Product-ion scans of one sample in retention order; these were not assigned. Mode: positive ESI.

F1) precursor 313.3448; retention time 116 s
123.154 ; intensité 100
137.156 ; intensité 42
151.084 ; intensité 60
201.116 ; intensité 88
256.053 ; intensité 38
257.102 ; intensité 56
268.241 ; intensité 44
294.048 ; intensité 51
295.991 ; intensité 34
297.104 ; intensité 42

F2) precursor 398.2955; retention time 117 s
157.104 ; intensité 100
170.140 ; intensité 73
212.928 ; intensité 46
260.928 ; intensité 45
310.077 ; intensité 73
337.229 ; intensité 65
338.127 ; intensité 48
364.335 ; intensité 61
378.462 ; intensité 48
379.333 ; intensité 43

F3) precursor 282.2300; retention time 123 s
123.160 ; intensité 11
154.022 ; intensité 9
167.209 ; intensité 14
179.974 ; intensité 37
181.035 ; intensité 38
217.209 ; intensité 14
247.257 ; intensité 100
263.238 ; intensité 38
264.228 ; intensité 10
265.280 ; intensité 31

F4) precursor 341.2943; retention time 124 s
109.113 ; intensité 69
183.147 ; intensité 50
247.185 ; intensité 100
267.084 ; intensité 65
282.286 ; intensité 88
297.241 ; intensité 48
321.271 ; intensité 56
322.063 ; intensité 93
324.039 ; intensité 52
330.127 ; intensité 49

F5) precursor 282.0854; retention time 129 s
148.998 ; intensité 16
180.052 ; intensité 43
189.084 ; intensité 14
191.152 ; intensité 15
221.115 ; intensité 20
247.256 ; intensité 24
248.296 ; intensité 16
252.181 ; intensité 24
263.084 ; intensité 18
265.189 ; intensité 100

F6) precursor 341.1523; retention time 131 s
119.115 ; intensité 66
123.097 ; intensité 60
131.084 ; intensité 52
187.241 ; intensité 75
282.292 ; intensité 77
283.053 ; intensité 59
284.241 ; intensité 61
321.136 ; intensité 75
322.257 ; intensité 95
323.079 ; intensité 100

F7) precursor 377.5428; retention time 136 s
142.053 ; intensité 41
158.022 ; intensité 42
159.128 ; intensité 66
197.082 ; intensité 100
239.114 ; intensité 50
251.107 ; intensité 69
252.229 ; intensité 53
254.120 ; intensité 73
297.188 ; intensité 48
309.178 ; intensité 51

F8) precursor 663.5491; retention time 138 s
495.295 ; intensité 37
551.275 ; intensité 66
552.152 ; intensité 23
552.404 ; intensité 20
572.098 ; intensité 13
604.084 ; intensité 9
607.288 ; intensité 100
608.361 ; intensité 26
609.144 ; intensité 9
616.553 ; intensité 9

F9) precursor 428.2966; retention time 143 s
307.147 ; intensité 8
310.183 ; intensité 17
363.982 ; intensité 11
386.272 ; intensité 7
392.027 ; intensité 100
393.049 ; intensité 10
404.724 ; intensité 8
409.353 ; intensité 10
410.048 ; intensité 100
411.019 ; intensité 21

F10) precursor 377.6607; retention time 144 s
157.101 ; intensité 43
158.056 ; intensité 16
159.077 ; intensité 17
159.991 ; intensité 20
171.076 ; intensité 26
182.982 ; intensité 18
195.017 ; intensité 18
251.101 ; intensité 100
253.150 ; intensité 55
295.180 ; intensité 26

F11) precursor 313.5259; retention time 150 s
103.069 ; intensité 44
123.056 ; intensité 66
125.053 ; intensité 94
137.111 ; intensité 76
139.134 ; intensité 41
215.178 ; intensité 44
257.050 ; intensité 93
258.272 ; intensité 58
267.147 ; intensité 58
297.207 ; intensité 100

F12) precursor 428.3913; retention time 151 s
211.985 ; intensité 7
363.970 ; intensité 12
365.027 ; intensité 8
391.060 ; intensité 6
392.013 ; intensité 75
393.043 ; intensité 24
393.979 ; intensité 6
410.013 ; intensité 100
411.072 ; intensité 22
412.028 ; intensité 8

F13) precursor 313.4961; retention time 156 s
137.053 ; intensité 54
138.072 ; intensité 60
157.147 ; intensité 85
172.053 ; intensité 54
220.872 ; intensité 77
238.213 ; intensité 90
240.116 ; intensité 100
269.272 ; intensité 59
297.084 ; intensité 72
303.022 ; intensité 96

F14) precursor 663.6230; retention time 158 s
238.959 ; intensité 11
495.229 ; intensité 17
496.225 ; intensité 19
551.300 ; intensité 93
552.241 ; intensité 46
571.053 ; intensité 9
607.239 ; intensité 100
607.423 ; intensité 37
608.272 ; intensité 12
642.466 ; intensité 9

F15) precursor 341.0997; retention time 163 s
123.082 ; intensité 93
165.178 ; intensité 94
247.241 ; intensité 83
265.303 ; intensité 75
282.166 ; intensité 100
285.053 ; intensité 51
304.991 ; intensité 55
312.101 ; intensité 91
318.897 ; intensité 64
328.865 ; intensité 52

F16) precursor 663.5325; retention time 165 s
495.229 ; intensité 46
496.145 ; intensité 25
551.330 ; intensité 100
552.269 ; intensité 31
553.261 ; intensité 17
606.914 ; intensité 15
607.294 ; intensité 99
607.495 ; intensité 40
608.106 ; intensité 15
608.450 ; intensité 35

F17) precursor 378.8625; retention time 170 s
142.959 ; intensité 29
159.131 ; intensité 100
171.176 ; intensité 51
227.147 ; intensité 39
251.289 ; intensité 31
253.154 ; intensité 71
281.272 ; intensité 29
335.257 ; intensité 49
356.194 ; intensité 35
358.943 ; intensité 33

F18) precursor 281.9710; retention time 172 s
119.115 ; intensité 15
133.053 ; intensité 16
134.996 ; intensité 23
149.126 ; intensité 15
179.970 ; intensité 100
187.867 ; intensité 21
225.928 ; intensité 17
245.209 ; intensité 15
247.211 ; intensité 53
265.271 ; intensité 53

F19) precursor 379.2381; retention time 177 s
157.126 ; intensité 71
158.063 ; intensité 36
159.113 ; intensité 100
171.021 ; intensité 98
253.186 ; intensité 42
294.334 ; intensité 32
304.116 ; intensité 36
335.250 ; intensité 55
360.172 ; intensité 57
361.330 ; intensité 43

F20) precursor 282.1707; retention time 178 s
120.991 ; intensité 37
123.106 ; intensité 21
137.178 ; intensité 22
177.187 ; intensité 86
180.045 ; intensité 100
247.219 ; intensité 76
262.866 ; intensité 22
263.207 ; intensité 31
264.101 ; intensité 29
265.150 ; intensité 47

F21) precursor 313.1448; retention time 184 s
145.047 ; intensité 100
176.991 ; intensité 58
178.105 ; intensité 17
188.026 ; intensité 35
210.959 ; intensité 15
237.084 ; intensité 13
268.053 ; intensité 19
269.960 ; intensité 17
295.897 ; intensité 13
298.149 ; intensité 12

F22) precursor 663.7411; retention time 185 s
434.032 ; intensité 17
495.196 ; intensité 21
496.255 ; intensité 17
545.836 ; intensité 15
551.310 ; intensité 50
552.198 ; intensité 39
552.500 ; intensité 12
604.772 ; intensité 14
607.268 ; intensité 100
608.312 ; intensité 20

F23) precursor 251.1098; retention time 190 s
175.053 ; intensité 50
184.866 ; intensité 49
203.209 ; intensité 41
207.053 ; intensité 94
215.084 ; intensité 34
221.240 ; intensité 45
231.996 ; intensité 100
233.178 ; intensité 38
234.083 ; intensité 15
236.045 ; intensité 27

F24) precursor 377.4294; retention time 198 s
159.110 ; intensité 20
171.118 ; intensité 21
197.158 ; intensité 19
249.083 ; intensité 14
251.103 ; intensité 100
252.132 ; intensité 43
341.043 ; intensité 14
348.116 ; intensité 13
358.983 ; intensité 43
361.087 ; intensité 20

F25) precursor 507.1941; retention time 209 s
247.116 ; intensité 18
265.070 ; intensité 65
305.213 ; intensité 19
443.112 ; intensité 23
444.116 ; intensité 19
489.296 ; intensité 100
490.273 ; intensité 47
491.039 ; intensité 38
494.272 ; intensité 19
496.460 ; intensité 24

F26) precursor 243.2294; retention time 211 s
127.022 ; intensité 19
183.040 ; intensité 100
197.033 ; intensité 33
209.084 ; intensité 13
212.897 ; intensité 5
217.990 ; intensité 19
222.999 ; intensité 9
223.169 ; intensité 22
224.085 ; intensité 7

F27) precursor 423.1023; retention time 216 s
302.303 ; intensité 61
308.928 ; intensité 63
352.209 ; intensité 44
365.116 ; intensité 42
385.977 ; intensité 87
403.174 ; intensité 83
403.793 ; intensité 47
404.030 ; intensité 100
405.027 ; intensité 83
407.240 ; intensité 53

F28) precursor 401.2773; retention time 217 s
133.021 ; intensité 100
145.040 ; intensité 48
176.998 ; intensité 49
188.987 ; intensité 34
207.044 ; intensité 73
251.101 ; intensité 64
295.109 ; intensité 52
313.211 ; intensité 32
357.205 ; intensité 40
384.940 ; intensité 73

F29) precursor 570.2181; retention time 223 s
419.092 ; intensité 28
420.142 ; intensité 12
445.064 ; intensité 16
462.041 ; intensité 13
463.067 ; intensité 84
464.057 ; intensité 20
507.946 ; intensité 100
508.976 ; intensité 30
533.947 ; intensité 24
551.945 ; intensité 53

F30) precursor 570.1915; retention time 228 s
419.077 ; intensité 18
445.032 ; intensité 14
463.072 ; intensité 100
464.090 ; intensité 28
464.992 ; intensité 15
507.890 ; intensité 51
508.973 ; intensité 20
533.906 ; intensité 24
552.007 ; intensité 63
552.911 ; intensité 16

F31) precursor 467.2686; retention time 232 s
276.772 ; intensité 27
335.129 ; intensité 18
392.335 ; intensité 16
423.165 ; intensité 57
424.117 ; intensité 25
447.274 ; intensité 16
448.244 ; intensité 100
449.170 ; intensité 26
450.106 ; intensité 39
453.991 ; intensité 19

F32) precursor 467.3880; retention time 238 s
228.928 ; intensité 16
233.056 ; intensité 67
234.026 ; intensité 100
236.991 ; intensité 14
409.123 ; intensité 19
423.090 ; intensité 41
424.153 ; intensité 15
448.315 ; intensité 21
449.103 ; intensité 22
449.975 ; intensité 18

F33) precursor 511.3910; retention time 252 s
263.088 ; intensité 73
284.979 ; intensité 91
379.210 ; intensité 53
381.091 ; intensité 43
467.191 ; intensité 100
480.522 ; intensité 45
484.148 ; intensité 43
492.267 ; intensité 38
493.033 ; intensité 50
495.098 ; intensité 42

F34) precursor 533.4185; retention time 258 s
177.072 ; intensité 87
195.078 ; intensité 44
215.085 ; intensité 55
221.118 ; intensité 44
239.073 ; intensité 80
283.076 ; intensité 100
295.120 ; intensité 78
445.206 ; intensité 60
489.169 ; intensité 51
515.285 ; intensité 87

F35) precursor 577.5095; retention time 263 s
177.062 ; intensité 85
189.064 ; intensité 50
215.108 ; intensité 73
220.981 ; intensité 48
239.097 ; intensité 39
283.102 ; intensité 50
339.120 ; intensité 39
383.151 ; intensité 51
489.250 ; intensité 100
533.146 ; intensité 59

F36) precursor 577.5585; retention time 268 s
177.111 ; intensité 79
215.089 ; intensité 28
221.081 ; intensité 64
283.177 ; intensité 85
339.134 ; intensité 46
383.134 ; intensité 64
489.243 ; intensité 92
533.273 ; intensité 100
534.287 ; intensité 27
559.171 ; intensité 31

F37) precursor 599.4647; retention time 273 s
303.087 ; intensité 31
388.951 ; intensité 72
467.189 ; intensité 33
468.260 ; intensité 41
511.187 ; intensité 50
537.038 ; intensité 37
555.205 ; intensité 100
556.333 ; intensité 89
581.145 ; intensité 53
589.960 ; intensité 35

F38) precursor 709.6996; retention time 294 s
239.103 ; intensité 79
389.083 ; intensité 69
497.915 ; intensité 81
560.991 ; intensité 61
648.801 ; intensité 63
664.229 ; intensité 66
672.882 ; intensité 62
688.554 ; intensité 70
690.063 ; intensité 100
691.263 ; intensité 67

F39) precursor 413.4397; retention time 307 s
250.974 ; intensité 41
251.976 ; intensité 6
338.998 ; intensité 5
367.042 ; intensité 7
371.017 ; intensité 5
395.032 ; intensité 100
396.044 ; intensité 20

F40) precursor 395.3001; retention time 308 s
339.051 ; intensité 100
340.059 ; intensité 13
351.059 ; intensité 44
352.014 ; intensité 10
363.042 ; intensité 29
364.042 ; intensité 19
365.114 ; intensité 10
367.035 ; intensité 87
368.055 ; intensité 15
377.049 ; intensité 14

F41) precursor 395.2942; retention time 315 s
269.196 ; intensité 25
291.838 ; intensité 26
339.005 ; intensité 100
340.036 ; intensité 47
351.042 ; intensité 28
364.075 ; intensité 25
366.947 ; intensité 23
367.193 ; intensité 33
377.088 ; intensité 38
378.105 ; intensité 51

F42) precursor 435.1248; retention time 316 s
233.044 ; intensité 52
263.036 ; intensité 19
360.964 ; intensité 33
361.872 ; intensité 10
389.008 ; intensité 9
415.137 ; intensité 19
416.163 ; intensité 16
417.101 ; intensité 100
418.045 ; intensité 16
419.021 ; intensité 8

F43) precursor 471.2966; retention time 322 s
319.033 ; intensité 20
377.037 ; intensité 45
391.044 ; intensité 100
392.075 ; intensité 24
393.025 ; intensité 36
421.020 ; intensité 29
435.028 ; intensité 48
436.056 ; intensité 15
453.043 ; intensité 37
454.054 ; intensité 15

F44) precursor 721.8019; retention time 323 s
394.260 ; intensité 13
412.299 ; intensité 12
413.319 ; intensité 9
414.343 ; intensité 18
574.328 ; intensité 35
575.314 ; intensité 20
576.361 ; intensité 60
577.320 ; intensité 14
704.373 ; intensité 100
705.398 ; intensité 40

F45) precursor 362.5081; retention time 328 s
230.208 ; intensité 29
264.211 ; intensité 19
282.258 ; intensité 88
283.228 ; intensité 20
308.267 ; intensité 78
309.282 ; intensité 26
326.265 ; intensité 100
327.273 ; intensité 33
344.257 ; intensité 96
345.284 ; intensité 22

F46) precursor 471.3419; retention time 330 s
319.007 ; intensité 31
377.011 ; intensité 66
391.027 ; intensité 100
392.008 ; intensité 55
393.014 ; intensité 41
421.044 ; intensité 39
435.034 ; intensité 89
453.029 ; intensité 56
454.109 ; intensité 36
455.026 ; intensité 31

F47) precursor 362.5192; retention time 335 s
212.109 ; intensité 10
282.214 ; intensité 47
290.231 ; intensité 12
307.154 ; intensité 20
308.262 ; intensité 59
309.296 ; intensité 15
326.298 ; intensité 100
343.186 ; intensité 16
344.268 ; intensité 88
345.212 ; intensité 21

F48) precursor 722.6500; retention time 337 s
378.303 ; intensité 46
396.300 ; intensité 20
398.371 ; intensité 12
414.345 ; intensité 29
576.322 ; intensité 80
577.335 ; intensité 32
578.361 ; intensité 14
704.399 ; intensité 100
705.406 ; intensité 47
720.396 ; intensité 12

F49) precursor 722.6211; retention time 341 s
378.298 ; intensité 25
379.312 ; intensité 10
396.336 ; intensité 19
414.300 ; intensité 21
576.338 ; intensité 44
577.331 ; intensité 17
704.361 ; intensité 100
705.355 ; intensité 43
706.355 ; intensité 13
720.384 ; intensité 7

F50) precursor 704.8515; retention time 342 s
379.211 ; intensité 6
396.260 ; intensité 28
397.350 ; intensité 9
398.261 ; intensité 5
558.309 ; intensité 100
559.341 ; intensité 30
560.371 ; intensité 17
656.864 ; intensité 5
659.143 ; intensité 5
687.959 ; intensité 7

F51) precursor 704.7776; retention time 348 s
364.237 ; intensité 27
380.282 ; intensité 21
396.304 ; intensité 34
398.316 ; intensité 23
542.239 ; intensité 12
558.322 ; intensité 100
559.344 ; intensité 44
560.294 ; intensité 35
688.298 ; intensité 49
689.328 ; intensité 17

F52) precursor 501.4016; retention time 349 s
285.108 ; intensité 7
441.222 ; intensité 100
442.190 ; intensité 27
483.025 ; intensité 20

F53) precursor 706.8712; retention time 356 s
398.325 ; intensité 41
399.316 ; intensité 10
560.326 ; intensité 100
561.364 ; intensité 36

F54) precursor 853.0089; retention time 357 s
381.250 ; intensité 4
398.290 ; intensité 18
706.423 ; intensité 100
707.370 ; intensité 42
708.389 ; intensité 10

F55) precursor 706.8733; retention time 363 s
380.349 ; intensité 4
398.323 ; intensité 33
399.343 ; intensité 8
560.359 ; intensité 100
561.347 ; intensité 38
562.340 ; intensité 6

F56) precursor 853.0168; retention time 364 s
398.310 ; intensité 23
399.336 ; intensité 7
560.346 ; intensité 4
706.427 ; intensité 100
707.418 ; intensité 50
708.412 ; intensité 14
850.473 ; intensité 5

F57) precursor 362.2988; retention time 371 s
296.312 ; intensité 19
297.275 ; intensité 6
308.295 ; intensité 10
324.288 ; intensité 6
326.235 ; intensité 34
327.239 ; intensité 7
342.253 ; intensité 13
344.292 ; intensité 100
345.269 ; intensité 24

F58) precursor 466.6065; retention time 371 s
205.996 ; intensité 9
321.138 ; intensité 69
322.142 ; intensité 16
323.147 ; intensité 5
418.311 ; intensité 4
450.258 ; intensité 100

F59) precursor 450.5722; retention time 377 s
285.198 ; intensité 17
305.138 ; intensité 100
306.165 ; intensité 21
333.106 ; intensité 5

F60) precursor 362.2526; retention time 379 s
296.272 ; intensité 18
306.228 ; intensité 54
307.283 ; intensité 18
308.243 ; intensité 17
324.260 ; intensité 55
326.277 ; intensité 64
330.269 ; intensité 17
342.247 ; intensité 100
343.296 ; intensité 18
344.269 ; intensité 100

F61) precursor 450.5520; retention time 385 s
285.214 ; intensité 17
286.141 ; intensité 5
304.171 ; intensité 5
305.160 ; intensité 100
306.147 ; intensité 20
333.161 ; intensité 6
432.249 ; intensité 9

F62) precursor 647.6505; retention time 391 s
557.347 ; intensité 27
558.368 ; intensité 13
585.324 ; intensité 18
601.339 ; intensité 17
603.297 ; intensité 100
604.266 ; intensité 34
611.288 ; intensité 10
619.325 ; intensité 17
629.273 ; intensité 95
630.258 ; intensité 36

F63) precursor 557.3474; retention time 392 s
524.983 ; intensité 97
525.969 ; intensité 99
526.983 ; intensité 22
527.956 ; intensité 7
528.988 ; intensité 13
538.953 ; intensité 40
539.939 ; intensité 13
541.984 ; intensité 100
543.016 ; intensité 34
543.933 ; intensité 10

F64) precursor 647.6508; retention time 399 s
557.333 ; intensité 19
558.340 ; intensité 8
585.281 ; intensité 13
601.298 ; intensité 11
603.284 ; intensité 100
604.319 ; intensité 20
611.295 ; intensité 8
619.319 ; intensité 15
629.278 ; intensité 80
630.268 ; intensité 25

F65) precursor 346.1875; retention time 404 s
254.255 ; intensité 9
272.268 ; intensité 19
284.279 ; intensité 8
292.304 ; intensité 22
293.301 ; intensité 8
310.275 ; intensité 100
311.270 ; intensité 20
326.250 ; intensité 16
328.285 ; intensité 50
329.232 ; intensité 8

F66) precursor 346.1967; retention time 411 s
254.211 ; intensité 9
272.273 ; intensité 17
292.295 ; intensité 23
293.238 ; intensité 8
308.286 ; intensité 11
310.298 ; intensité 100
311.261 ; intensité 22
326.293 ; intensité 30
328.272 ; intensité 78
329.286 ; intensité 12

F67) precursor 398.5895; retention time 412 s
129.161 ; intensité 36
157.123 ; intensité 84
175.067 ; intensité 29
238.178 ; intensité 31
253.227 ; intensité 59
327.184 ; intensité 77
364.120 ; intensité 30
380.419 ; intensité 100
382.304 ; intensité 80
383.285 ; intensité 93

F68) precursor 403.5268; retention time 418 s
223.163 ; intensité 9
241.196 ; intensité 15
253.151 ; intensité 8
349.241 ; intensité 24
355.246 ; intensité 11
367.204 ; intensité 53
368.267 ; intensité 15
373.213 ; intensité 10
385.238 ; intensité 100
386.271 ; intensité 17

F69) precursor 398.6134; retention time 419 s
159.054 ; intensité 15
171.040 ; intensité 14
183.165 ; intensité 14
324.336 ; intensité 16
337.067 ; intensité 17
338.283 ; intensité 30
363.239 ; intensité 17
380.261 ; intensité 100
381.229 ; intensité 61
382.152 ; intensité 17

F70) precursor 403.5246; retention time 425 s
338.288 ; intensité 21
340.250 ; intensité 15
349.246 ; intensité 20
355.221 ; intensité 22
358.265 ; intensité 21
367.251 ; intensité 70
368.284 ; intensité 59
384.274 ; intensité 50
385.214 ; intensité 100
386.279 ; intensité 77

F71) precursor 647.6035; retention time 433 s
557.319 ; intensité 21
575.280 ; intensité 10
585.252 ; intensité 16
601.345 ; intensité 16
603.286 ; intensité 100
604.266 ; intensité 35
619.276 ; intensité 15
628.309 ; intensité 9
629.293 ; intensité 60
630.280 ; intensité 29

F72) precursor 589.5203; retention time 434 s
322.148 ; intensité 80
393.201 ; intensité 72
505.226 ; intensité 25
528.992 ; intensité 44
531.005 ; intensité 99
541.027 ; intensité 33
570.291 ; intensité 31
571.005 ; intensité 100
571.992 ; intensité 38
572.960 ; intensité 29

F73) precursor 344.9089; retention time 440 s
308.271 ; intensité 34
309.313 ; intensité 9
310.288 ; intensité 6
326.273 ; intensité 100
327.271 ; intensité 22
328.293 ; intensité 5

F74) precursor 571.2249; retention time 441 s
535.036 ; intensité 92
536.022 ; intensité 30
536.977 ; intensité 9
538.977 ; intensité 37
539.995 ; intensité 14
541.062 ; intensité 4
553.006 ; intensité 100
553.990 ; intensité 34
554.959 ; intensité 7

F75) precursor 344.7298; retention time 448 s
308.265 ; intensité 37
309.230 ; intensité 9
325.240 ; intensité 6
326.289 ; intensité 100
327.245 ; intensité 22

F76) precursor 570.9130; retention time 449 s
353.179 ; intensité 14
509.296 ; intensité 100
510.261 ; intensité 31
511.297 ; intensité 6
535.004 ; intensité 5
552.961 ; intensité 6

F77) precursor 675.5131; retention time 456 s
528.313 ; intensité 13
585.299 ; intensité 24
613.332 ; intensité 15
629.374 ; intensité 18
631.300 ; intensité 100
632.306 ; intensité 39
633.332 ; intensité 10
647.326 ; intensité 21
657.328 ; intensité 82
658.329 ; intensité 35

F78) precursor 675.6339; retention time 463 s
528.356 ; intensité 11
585.309 ; intensité 17
586.344 ; intensité 11
613.284 ; intensité 20
629.315 ; intensité 13
631.305 ; intensité 100
632.334 ; intensité 34
647.315 ; intensité 15
657.347 ; intensité 82
658.308 ; intensité 24

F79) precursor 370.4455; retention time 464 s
334.325 ; intensité 14
350.292 ; intensité 5
351.291 ; intensité 4
352.279 ; intensité 100
353.307 ; intensité 23

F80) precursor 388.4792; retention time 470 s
326.302 ; intensité 6
334.298 ; intensité 5
352.292 ; intensité 100
353.295 ; intensité 26
368.272 ; intensité 6
369.333 ; intensité 7
370.315 ; intensité 81
371.323 ; intensité 19

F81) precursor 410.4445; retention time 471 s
336.226 ; intensité 38
337.201 ; intensité 100
338.200 ; intensité 11
350.197 ; intensité 4
376.324 ; intensité 5
392.294 ; intensité 30
393.260 ; intensité 9

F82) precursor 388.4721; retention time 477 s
314.273 ; intensité 10
326.333 ; intensité 6
352.289 ; intensité 100
353.299 ; intensité 27
368.343 ; intensité 26
369.316 ; intensité 13
370.299 ; intensité 86
371.291 ; intensité 16

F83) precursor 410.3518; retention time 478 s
308.199 ; intensité 6
322.220 ; intensité 7
336.232 ; intensité 100
337.269 ; intensité 18
338.262 ; intensité 10
364.178 ; intensité 5
390.225 ; intensité 13
391.150 ; intensité 10
392.312 ; intensité 12
393.214 ; intensité 6

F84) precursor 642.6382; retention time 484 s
314.232 ; intensité 15
556.267 ; intensité 28
557.295 ; intensité 11
574.259 ; intensité 100
575.235 ; intensité 26
576.213 ; intensité 5
624.268 ; intensité 47
625.267 ; intensité 21

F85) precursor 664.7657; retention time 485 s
310.044 ; intensité 5
421.129 ; intensité 6
485.193 ; intensité 24
486.205 ; intensité 7
535.189 ; intensité 6
553.224 ; intensité 100
554.198 ; intensité 32
555.207 ; intensité 4
596.205 ; intensité 19
597.201 ; intensité 7

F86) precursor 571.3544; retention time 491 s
511.005 ; intensité 28
512.037 ; intensité 11
538.986 ; intensité 16
540.004 ; intensité 7
540.980 ; intensité 9
555.963 ; intensité 100
556.972 ; intensité 35
557.922 ; intensité 5

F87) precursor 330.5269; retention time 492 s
294.307 ; intensité 24
295.327 ; intensité 7
312.313 ; intensité 100
313.279 ; intensité 24

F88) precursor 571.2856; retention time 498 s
511.012 ; intensité 16
522.003 ; intensité 17
525.073 ; intensité 28
538.982 ; intensité 17
540.007 ; intensité 13
553.008 ; intensité 100
554.001 ; intensité 33
554.949 ; intensité 25
555.966 ; intensité 60
556.976 ; intensité 18

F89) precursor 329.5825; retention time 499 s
275.280 ; intensité 4
310.306 ; intensité 100
311.289 ; intensité 30
312.308 ; intensité 17

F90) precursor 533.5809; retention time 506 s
354.289 ; intensité 100
387.218 ; intensité 42
405.260 ; intensité 83
472.322 ; intensité 12
488.288 ; intensité 81
489.286 ; intensité 33
500.237 ; intensité 14
514.429 ; intensité 12
516.240 ; intensité 100
517.267 ; intensité 38

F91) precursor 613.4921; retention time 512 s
354.277 ; intensité 15
407.175 ; intensité 29
467.304 ; intensité 58
468.275 ; intensité 15
485.213 ; intensité 67
486.240 ; intensité 21
568.280 ; intensité 100
569.235 ; intensité 33
596.260 ; intensité 88
597.286 ; intensité 23

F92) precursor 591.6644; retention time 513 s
214.145 ; intensité 36
232.038 ; intensité 56
233.187 ; intensité 67
360.229 ; intensité 74
361.178 ; intensité 27
445.238 ; intensité 41
556.284 ; intensité 44
572.242 ; intensité 34
573.376 ; intensité 57
574.303 ; intensité 100

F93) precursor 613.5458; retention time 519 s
368.302 ; intensité 100
369.342 ; intensité 20
467.249 ; intensité 22
485.270 ; intensité 39
568.283 ; intensité 59
569.272 ; intensité 17
594.316 ; intensité 16
595.171 ; intensité 22
596.266 ; intensité 61
597.209 ; intensité 15

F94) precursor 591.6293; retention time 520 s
232.116 ; intensité 34
233.169 ; intensité 21
360.227 ; intensité 15
391.113 ; intensité 100
392.124 ; intensité 65
556.283 ; intensité 44
562.033 ; intensité 20
572.236 ; intensité 49
573.275 ; intensité 33
574.256 ; intensité 65

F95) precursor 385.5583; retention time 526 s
239.078 ; intensité 9
241.112 ; intensité 14
253.093 ; intensité 10
255.113 ; intensité 17
259.121 ; intensité 10
273.164 ; intensité 15
349.210 ; intensité 17
355.283 ; intensité 9
367.230 ; intensité 100
368.256 ; intensité 27

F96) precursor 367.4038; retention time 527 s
223.101 ; intensité 22
235.111 ; intensité 22
241.099 ; intensité 37
259.198 ; intensité 21
291.232 ; intensité 21
295.181 ; intensité 21
307.182 ; intensité 24
309.140 ; intensité 25
311.204 ; intensité 27
349.231 ; intensité 100

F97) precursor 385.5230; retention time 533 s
241.155 ; intensité 10
253.090 ; intensité 8
255.190 ; intensité 8
259.133 ; intensité 8
271.115 ; intensité 9
309.248 ; intensité 9
339.271 ; intensité 7
349.248 ; intensité 19
367.242 ; intensité 100
368.228 ; intensité 25

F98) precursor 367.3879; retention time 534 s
223.165 ; intensité 24
235.127 ; intensité 22
241.165 ; intensité 21
253.121 ; intensité 20
267.144 ; intensité 21
293.186 ; intensité 21
309.164 ; intensité 27
321.267 ; intensité 24
349.223 ; intensité 100
350.228 ; intensité 24

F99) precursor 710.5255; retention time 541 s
522.218 ; intensité 18
581.262 ; intensité 49
582.238 ; intensité 15
646.311 ; intensité 100
647.306 ; intensité 38
648.305 ; intensité 8
690.419 ; intensité 9
691.315 ; intensité 18
692.385 ; intensité 11
693.279 ; intensité 8

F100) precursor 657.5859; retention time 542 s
232.103 ; intensité 37
398.319 ; intensité 24
426.334 ; intensité 44
427.337 ; intensité 25
451.172 ; intensité 20
511.320 ; intensité 53
622.271 ; intensité 21
639.363 ; intensité 62
640.317 ; intensité 100
641.257 ; intensité 21

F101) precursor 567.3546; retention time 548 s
214.085 ; intensité 18
215.071 ; intensité 9
232.040 ; intensité 18
318.220 ; intensité 100
319.250 ; intensité 24
336.271 ; intensité 10
548.312 ; intensité 6
549.363 ; intensité 16
550.244 ; intensité 69
551.298 ; intensité 22

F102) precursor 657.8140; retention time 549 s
215.088 ; intensité 21
232.103 ; intensité 35
301.213 ; intensité 19
357.197 ; intensité 27
426.240 ; intensité 37
511.301 ; intensité 54
531.253 ; intensité 24
639.376 ; intensité 71
640.381 ; intensité 100
641.354 ; intensité 45

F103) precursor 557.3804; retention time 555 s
513.072 ; intensité 5
525.043 ; intensité 40
526.035 ; intensité 40
527.067 ; intensité 11
539.041 ; intensité 100
540.010 ; intensité 32
541.046 ; intensité 9

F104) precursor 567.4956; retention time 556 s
214.114 ; intensité 25
232.132 ; intensité 17
318.239 ; intensité 100
319.266 ; intensité 30
354.195 ; intensité 22
530.359 ; intensité 16
534.317 ; intensité 27
548.343 ; intensité 28
549.328 ; intensité 35
550.283 ; intensité 65

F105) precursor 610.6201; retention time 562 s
314.207 ; intensité 17
407.263 ; intensité 9
413.208 ; intensité 7
425.258 ; intensité 15
463.291 ; intensité 8
481.318 ; intensité 13
524.319 ; intensité 15
542.262 ; intensité 17
592.320 ; intensité 100
593.286 ; intensité 36

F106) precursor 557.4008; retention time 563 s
287.017 ; intensité 11
511.008 ; intensité 4
513.063 ; intensité 6
525.042 ; intensité 35
526.057 ; intensité 38
527.083 ; intensité 12
539.013 ; intensité 100
540.007 ; intensité 33
541.013 ; intensité 8

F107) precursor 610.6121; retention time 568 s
314.188 ; intensité 16
407.234 ; intensité 9
413.223 ; intensité 12
425.274 ; intensité 14
481.272 ; intensité 14
524.284 ; intensité 16
540.229 ; intensité 9
542.237 ; intensité 18
592.286 ; intensité 100
593.276 ; intensité 32

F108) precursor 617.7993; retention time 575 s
214.076 ; intensité 22
232.045 ; intensité 38
261.183 ; intensité 49
317.225 ; intensité 15
386.214 ; intensité 21
388.142 ; intensité 15
599.265 ; intensité 26
600.274 ; intensité 100
601.241 ; intensité 34
602.234 ; intensité 35

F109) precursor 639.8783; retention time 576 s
407.137 ; intensité 26
493.285 ; intensité 30
495.322 ; intensité 46
511.281 ; intensité 45
513.314 ; intensité 100
594.293 ; intensité 52
596.329 ; intensité 100
597.275 ; intensité 24
622.300 ; intensité 68
624.278 ; intensité 56

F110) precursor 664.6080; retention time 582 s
533.260 ; intensité 4
549.231 ; intensité 5
646.301 ; intensité 100
647.288 ; intensité 37
648.298 ; intensité 11

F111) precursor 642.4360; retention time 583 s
196.099 ; intensité 10
214.089 ; intensité 6
411.192 ; intensité 5
529.220 ; intensité 16
542.292 ; intensité 36
543.224 ; intensité 9
598.222 ; intensité 7
624.274 ; intensité 100
625.258 ; intensité 31

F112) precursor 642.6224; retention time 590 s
196.121 ; intensité 9
214.116 ; intensité 7
499.272 ; intensité 5
529.256 ; intensité 8
542.302 ; intensité 20
543.264 ; intensité 8
596.301 ; intensité 5
598.245 ; intensité 6
624.292 ; intensité 100
625.240 ; intensité 22

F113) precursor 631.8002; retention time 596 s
232.106 ; intensité 41
275.240 ; intensité 53
283.049 ; intensité 12
331.265 ; intensité 12
400.215 ; intensité 20
485.304 ; intensité 24
613.324 ; intensité 50
614.270 ; intensité 100
615.318 ; intensité 36
616.297 ; intensité 29

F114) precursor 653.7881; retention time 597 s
407.192 ; intensité 25
507.302 ; intensité 34
508.347 ; intensité 29
509.259 ; intensité 35
525.301 ; intensité 42
527.305 ; intensité 100
608.337 ; intensité 46
610.317 ; intensité 99
636.325 ; intensité 55
638.280 ; intensité 59

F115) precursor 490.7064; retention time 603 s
256.092 ; intensité 4
436.280 ; intensité 17
437.286 ; intensité 6
454.288 ; intensité 85
455.263 ; intensité 39
456.329 ; intensité 8
472.292 ; intensité 100
473.262 ; intensité 43
474.318 ; intensité 6

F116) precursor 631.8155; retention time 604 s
232.088 ; intensité 33
275.183 ; intensité 27
349.147 ; intensité 14
400.223 ; intensité 15
485.317 ; intensité 23
521.179 ; intensité 19
612.292 ; intensité 31
613.337 ; intensité 37
614.326 ; intensité 100
615.245 ; intensité 32

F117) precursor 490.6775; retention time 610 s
292.094 ; intensité 4
436.254 ; intensité 13
437.300 ; intensité 7
454.286 ; intensité 75
455.297 ; intensité 31
456.321 ; intensité 7
472.269 ; intensité 100
473.278 ; intensité 34
474.247 ; intensité 6

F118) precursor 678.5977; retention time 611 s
563.290 ; intensité 6
565.267 ; intensité 5
620.285 ; intensité 26
621.313 ; intensité 8
660.331 ; intensité 100
661.301 ; intensité 42
662.284 ; intensité 8

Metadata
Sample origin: Fungi
Instrument: amaZon X
Study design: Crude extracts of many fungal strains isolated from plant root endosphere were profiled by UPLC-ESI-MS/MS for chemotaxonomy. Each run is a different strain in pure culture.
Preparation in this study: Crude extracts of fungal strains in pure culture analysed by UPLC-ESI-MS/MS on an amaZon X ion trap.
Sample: material: crude extract of pure fungal culture; setting: root endosphere isolate; method: UPLC-ESI-MS/MS, amaZon X
Dataset: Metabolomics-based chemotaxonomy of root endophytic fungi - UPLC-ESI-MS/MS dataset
